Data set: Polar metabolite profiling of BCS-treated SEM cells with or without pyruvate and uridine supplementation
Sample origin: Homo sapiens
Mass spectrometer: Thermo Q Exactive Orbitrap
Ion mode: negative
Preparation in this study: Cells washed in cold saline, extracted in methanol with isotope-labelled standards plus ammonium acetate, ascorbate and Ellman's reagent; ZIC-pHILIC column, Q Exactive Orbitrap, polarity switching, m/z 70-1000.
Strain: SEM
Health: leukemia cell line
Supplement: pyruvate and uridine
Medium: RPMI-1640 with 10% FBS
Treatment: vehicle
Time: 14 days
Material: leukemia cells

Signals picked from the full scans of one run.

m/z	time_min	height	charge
319.048	8.33	1.2e5	-
260.992	8.33	1.2e5	-
258.062	8.33	1.1e5	-
641.018	8.33	7.9e4	-
322.047	8.33	7.0e4	-
249.025	8.33	1.1e6	1
118.051	8.33	3.9e5	-
319.031	8.33	2.7e5	1
808.122	8.33	2.7e5	-
246.057	8.33	2.6e5	-
92.928	8.33	2.5e5	-
311.062	8.33	1.8e5	-
176.028	8.33	1.7e5	-
288.041	8.33	1.6e5	-
259.985	8.33	1.1e5	-
403.556	8.33	1.0e5	-
221.030	8.33	8.9e4	-
563.041	8.33	8.6e4	-
350.976	8.33	8.2e4	-
276.987	8.33	7.8e4	-
291.083	8.33	7.8e4	-
310.998	8.33	6.2e4	-
88.040	8.36	1.2e6	-
196.986	8.36	6.5e5	-
228.009	8.36	6.0e5	-
158.993	8.36	3.3e5	-
336.057	8.36	2.2e5	-
178.975	8.36	1.7e5	-
198.983	8.36	1.7e5	-
294.993	8.36	1.4e5	-
333.027	8.36	1.1e5	-
299.022	8.36	1.1e5	-
338.973	8.36	8.3e4	-
551.980	8.36	7.4e4	-
280.982	8.36	6.7e4	-
466.013	8.36	6.5e4	-
617.073	8.36	6.4e4	-
230.986	8.36	6.0e4	-
144.006	8.38	1.3e6	-
182.988	8.38	1.0e6	-
371.047	8.38	3.7e5	1
179.056	8.38	2.5e5	-
114.020	8.38	2.3e5	-
403.061	8.38	2.2e5	-
152.996	8.38	2.1e5	-
183.007	8.38	1.9e5	-
214.012	8.38	1.9e5	-
247.994	8.38	1.7e5	-
178.992	8.38	1.6e5	-
72.993	8.38	1.5e5	-
132.868	8.38	1.5e5	-
219.051	8.38	1.4e5	-
357.032	8.38	9.5e4	-
86.001	8.38	9.2e4	-
97.973	8.38	8.0e4	-
398.057	8.38	7.8e4	-
361.022	8.41	2.3e5	-
200.020	8.41	1.1e5	-
317.015	8.41	8.6e4	-
358.016	8.41	8.6e4	-
385.051	8.41	7.8e4	-
294.010	8.41	7.3e4	-
365.009	8.41	6.9e4	-
345.027	8.42	8.8e5	1
389.052	8.42	2.2e5	-
88.004	8.43	1.5e6	-
379.033	8.43	1.4e6	1
390.036	8.43	1.4e6	-
409.043	8.43	1.4e6	1
390.048	8.43	1.1e6	1
160.025	8.43	7.4e5	-
378.036	8.43	3.9e5	-
408.046	8.43	3.7e5	-
374.054	8.43	3.4e5	1
364.040	8.43	3.3e5	-
406.044	8.43	3.1e5	1
351.038	8.43	2.9e5	-
344.030	8.43	2.3e5	-
222.992	8.43	2.2e5	-
375.998	8.43	2.1e5	-
366.068	8.43	2.0e5	-
305.015	8.43	1.9e5	-
100.040	8.43	1.6e5	-
172.025	8.43	1.4e5	-
320.063	8.43	1.2e5	-
404.044	8.43	1.2e5	-
161.036	8.43	1.2e5	-
405.047	8.43	9.7e4	-
171.030	8.43	8.3e4	-
421.044	8.43	8.2e4	-
217.016	8.43	7.0e4	-
360.038	8.43	6.9e4	-
487.020	8.43	6.7e4	-
350.041	8.43	6.3e4	-
418.044	8.43	6.0e4	-
423.005	8.45	6.2e4	-
154.015	8.46	3.7e5	-
380.051	8.46	1.1e5	-
166.014	8.46	1.1e5	-
358.039	8.46	1.1e5	-
216.032	8.46	9.9e4	-
405.027	8.46	9.5e4	-
407.027	8.46	8.6e4	-
230.986	8.46	7.1e4	-
366.970	8.46	6.5e4	-
152.035	8.46	6.5e4	-
408.060	8.48	8.0e5	-
397.043	8.48	2.0e5	-
437.030	8.48	6.4e4	-
112.988	8.48	6.6e5	1
348.057	8.48	1.9e5	-
187.098	8.48	1.2e5	-
330.047	8.48	1.2e5	-
136.004	8.48	7.2e4	-
427.053	8.51	2.5e5	1
382.063	8.51	2.3e5	-
407.063	8.51	2.1e5	-
426.070	8.51	1.7e5	-
578.949	8.51	1.7e5	1
137.036	8.51	1.3e5	-
264.160	8.51	1.2e5	-
424.054	8.51	1.2e5	-
244.046	8.51	1.1e5	-
275.041	8.51	1.0e5	-
137.024	8.51	1.0e5	-
392.064	8.51	9.7e4	-
409.062	8.51	9.3e4	-
297.883	8.51	7.5e4	-
135.045	8.51	6.8e4	-
342.045	8.51	6.5e4	-
405.059	8.51	6.4e4	-
305.071	8.51	6.3e4	-
111.020	8.51	6.0e4	-
664.119	8.53	2.2e5	-
349.998	8.53	8.8e4	-
134.046	8.53	1.5e5	-
197.977	8.53	1.1e5	-
185.082	8.53	1.1e5	-
419.988	8.53	8.0e4	-
100.004	8.53	7.3e4	-
290.088	8.53	6.7e4	-
141.092	8.53	6.5e4	-
183.103	8.53	6.0e4	-
295.885	8.55	1.0e5	-
304.067	8.56	4.1e5	-
562.954	8.56	1.9e5	-
159.066	8.56	1.2e5	-
98.025	8.56	1.2e5	-
546.957	8.56	8.4e4	1
372.971	8.56	8.4e4	-
86.025	8.56	7.6e4	-
665.123	8.56	7.1e4	1
123.902	8.56	6.4e4	-
230.030	8.56	6.1e4	-
231.051	8.58	1.1e5	-
80.965	8.58	6.6e5	-
123.015	8.58	1.9e5	-
141.980	8.58	1.5e5	-
197.995	8.58	9.2e4	-
138.002	8.58	8.3e4	-
152.981	8.58	7.8e4	-
280.973	8.58	7.7e4	-
353.994	8.58	6.1e4	-
396.960	8.61	9.3e5	-
257.981	8.61	8.8e5	1
155.000	8.61	4.5e5	-
506.981	8.61	1.6e5	1
138.986	8.61	1.6e5	-
365.994	8.61	1.5e5	-
197.996	8.61	1.3e5	-
123.009	8.61	1.1e5	-
390.982	8.61	9.6e4	-
161.046	8.61	9.4e4	-
215.033	8.61	8.5e4	-
586.992	8.61	8.1e4	-
229.986	8.61	7.8e4	-
302.052	8.61	7.4e4	-
197.913	8.61	6.6e4	-
416.947	8.61	6.2e4	-
323.062	8.63	1.7e5	1
173.082	8.63	1.1e5	-
166.999	8.63	6.9e4	-
168.984	8.63	6.8e4	-
111.020	8.63	6.7e4	-
143.108	8.66	7.8e5	-
165.019	8.66	3.2e5	-
166.054	8.66	2.6e5	-
151.004	8.66	2.0e5	-
171.066	8.66	1.5e5	-
561.970	8.66	1.4e5	-
185.987	8.66	1.3e5	-
197.977	8.66	1.3e5	-
201.052	8.66	1.1e5	-
237.061	8.66	7.7e4	-
127.040	8.66	7.0e4	-
191.010	8.66	6.6e4	-
106.996	8.68	2.3e5	-
308.099	8.68	2.1e5	1
93.034	8.68	1.9e5	-
143.035	8.68	1.4e5	-
201.982	8.68	1.2e5	-
198.986	8.68	1.2e5	-
361.039	8.70	7.8e4	-
118.051	8.71	9.8e5	-
123.061	8.71	4.5e5	-
76.970	8.71	3.1e5	-
371.019	8.71	2.4e5	-
125.024	8.71	1.5e5	-
413.075	8.71	1.3e5	-
320.965	8.71	1.3e5	-
233.067	8.71	1.3e5	-
96.977	8.71	1.3e5	-
281.470	8.71	1.1e5	2
211.001	8.71	1.1e5	-
74.025	8.71	9.2e4	-
157.051	8.71	9.2e4	-
173.045	8.71	8.8e4	-
221.030	8.71	8.6e4	-
114.056	8.71	8.4e4	-
187.061	8.71	8.2e4	-
93.019	8.71	7.6e4	-
353.090	8.71	7.1e4	-
100.987	8.71	6.9e4	-
394.067	8.71	6.9e4	-
113.061	8.71	6.4e4	-
563.949	8.73	7.9e5	1
369.085	8.73	7.1e5	1
364.056	8.73	7.0e5	-
337.058	8.73	3.5e5	-
395.064	8.73	2.7e5	1
311.062	8.73	1.2e5	-
348.075	8.73	9.1e4	-
336.062	8.73	9.0e4	-
387.078	8.73	7.9e4	-
281.015	8.73	7.6e4	-
112.988	8.73	1.1e6	-
340.078	8.73	7.1e5	1
380.065	8.73	3.7e5	-
364.069	8.73	2.9e5	-
309.063	8.73	2.3e5	-
171.103	8.73	2.2e5	-
368.089	8.73	1.9e5	-
384.068	8.73	1.8e5	-
197.996	8.73	1.6e5	-
215.056	8.73	1.3e5	-
165.032	8.73	1.2e5	-
155.035	8.73	1.0e5	-
317.049	8.73	9.5e4	-
423.039	8.73	8.9e4	-
353.071	8.73	8.4e4	-
385.063	8.73	7.2e4	-
338.078	8.76	1.4e6	-
269.014	8.76	1.6e5	-
277.974	8.76	1.0e5	-
151.994	8.76	1.0e5	-
187.022	8.76	9.4e4	-
379.050	8.76	9.0e4	-
84.009	8.76	8.2e4	-
397.081	8.76	6.8e4	-
201.113	8.76	6.6e4	-
357.068	8.78	8.2e5	1
375.078	8.78	1.2e5	-
422.040	8.78	6.3e4	-
255.992	8.78	1.3e6	1
121.029	8.78	7.1e5	1
382.080	8.78	5.2e5	-
154.062	8.78	5.2e5	-
382.067	8.78	3.5e5	-
138.015	8.78	3.2e5	-
203.020	8.78	2.6e5	-
137.007	8.78	1.8e5	-
381.084	8.78	1.8e5	-
122.991	8.78	1.6e5	-
185.155	8.78	1.1e5	-
402.014	8.78	9.7e4	1
250.145	8.78	7.5e4	-
512.991	8.78	7.5e4	-
363.073	8.78	7.2e4	-
199.134	8.78	7.1e4	-
306.985	8.80	9.9e5	1
257.981	8.80	7.7e5	1
364.991	8.80	5.2e5	1
260.992	8.80	8.9e4	-
163.073	8.81	1.0e6	-
115.076	8.81	8.0e5	-
212.002	8.81	6.2e5	-
129.092	8.81	2.8e5	-
115.040	8.81	2.5e5	-
223.028	8.81	2.0e5	-
74.991	8.81	1.8e5	-
157.087	8.81	1.6e5	-
227.202	8.81	1.5e5	1
121.012	8.81	1.2e5	-
254.015	8.81	1.1e5	-
402.061	8.81	1.0e5	-
165.002	8.81	8.3e4	-
235.170	8.81	7.8e4	-
399.022	8.81	6.9e4	-
135.945	8.81	6.8e4	-
128.997	8.81	6.7e4	-
183.103	8.81	6.6e4	-
199.098	8.81	6.4e4	-
198.059	8.81	6.0e4	-
430.009	8.83	3.9e5	1
88.040	8.83	7.9e5	-
448.019	8.83	4.2e5	1
148.033	8.83	3.7e5	-
353.054	8.83	2.4e5	1
435.078	8.83	2.1e5	1
265.056	8.83	1.8e5	-
136.040	8.83	1.7e5	-
158.127	8.83	1.1e5	-
213.186	8.83	7.9e4	-
185.118	8.83	7.3e4	-
413.057	8.83	7.1e4	-
348.029	8.83	6.9e4	-
99.045	8.83	6.8e4	-
401.057	8.85	6.8e5	-
199.170	8.86	3.7e5	-
87.045	8.86	2.9e5	-
419.068	8.86	2.2e5	1
88.988	8.86	2.0e5	-
95.980	8.86	1.8e5	-
197.996	8.86	1.4e5	-
399.042	8.86	8.5e4	-
93.001	8.86	7.3e4	-
303.036	8.86	6.7e4	-
343.029	8.86	6.2e4	-
157.123	8.88	9.5e5	-
347.026	8.88	4.9e5	-
233.030	8.88	2.3e5	-
425.086	8.88	1.4e5	-
130.999	8.88	1.1e5	-
292.072	8.88	1.0e5	-
205.160	8.88	9.9e4	-
448.122	8.88	9.7e4	1
191.011	8.88	9.5e4	-
150.002	8.88	8.4e4	-
380.048	8.88	7.9e4	-
111.020	8.88	6.7e4	-
242.176	8.88	6.7e4	-
117.019	8.91	1.4e6	-
192.023	8.91	1.2e6	-
171.006	8.91	9.3e5	-
439.148	8.91	8.3e5	1
318.096	8.91	5.6e5	-
130.014	8.91	4.6e5	-
245.030	8.91	3.8e5	1
341.073	8.91	3.0e5	-
256.095	8.91	2.6e5	1
339.057	8.91	1.6e5	-
242.080	8.91	1.5e5	-
382.984	8.91	1.2e5	-
249.150	8.91	1.2e5	-
319.048	8.91	1.1e5	-
389.034	8.91	9.8e4	-
241.217	8.91	9.4e4	-
349.059	8.93	1.4e6	-
348.062	8.93	3.1e5	-
432.024	8.93	1.8e5	1
382.063	8.93	1.5e5	-
347.043	8.93	7.9e4	-
389.053	8.93	7.8e4	-
321.014	8.93	7.1e4	-
290.990	8.93	6.3e4	-
374.041	8.93	1.3e6	-
390.048	8.93	4.3e5	-
383.986	8.93	3.4e5	-
392.052	8.93	3.0e5	-
239.060	8.93	2.1e5	-
116.983	8.93	1.9e5	-
278.998	8.93	1.7e5	-
409.008	8.93	1.0e5	-
261.149	8.93	9.8e4	-
361.022	8.93	9.5e4	-
453.015	8.93	9.4e4	-
372.032	8.93	9.1e4	-
327.033	8.93	8.5e4	-
391.068	8.93	8.1e4	-
431.077	8.93	7.8e4	-
458.902	8.93	7.7e4	-
291.160	8.93	6.8e4	-
603.083	8.93	6.4e4	-
365.036	8.95	1.0e6	1
615.183	8.95	2.3e5	1
664.119	8.95	1.7e5	1
433.131	8.95	1.0e5	-
356.030	8.95	6.0e4	-
381.981	8.96	1.1e6	-
381.110	8.96	3.5e5	-
392.064	8.96	2.7e5	-
369.004	8.96	2.5e5	1
392.036	8.96	2.4e5	-
607.939	8.96	2.3e5	-
286.919	8.96	1.4e5	-
520.034	8.96	1.4e5	-
488.203	8.96	1.3e5	-
273.000	8.96	1.2e5	-
432.127	8.98	7.7e5	-
102.020	8.98	6.8e5	-
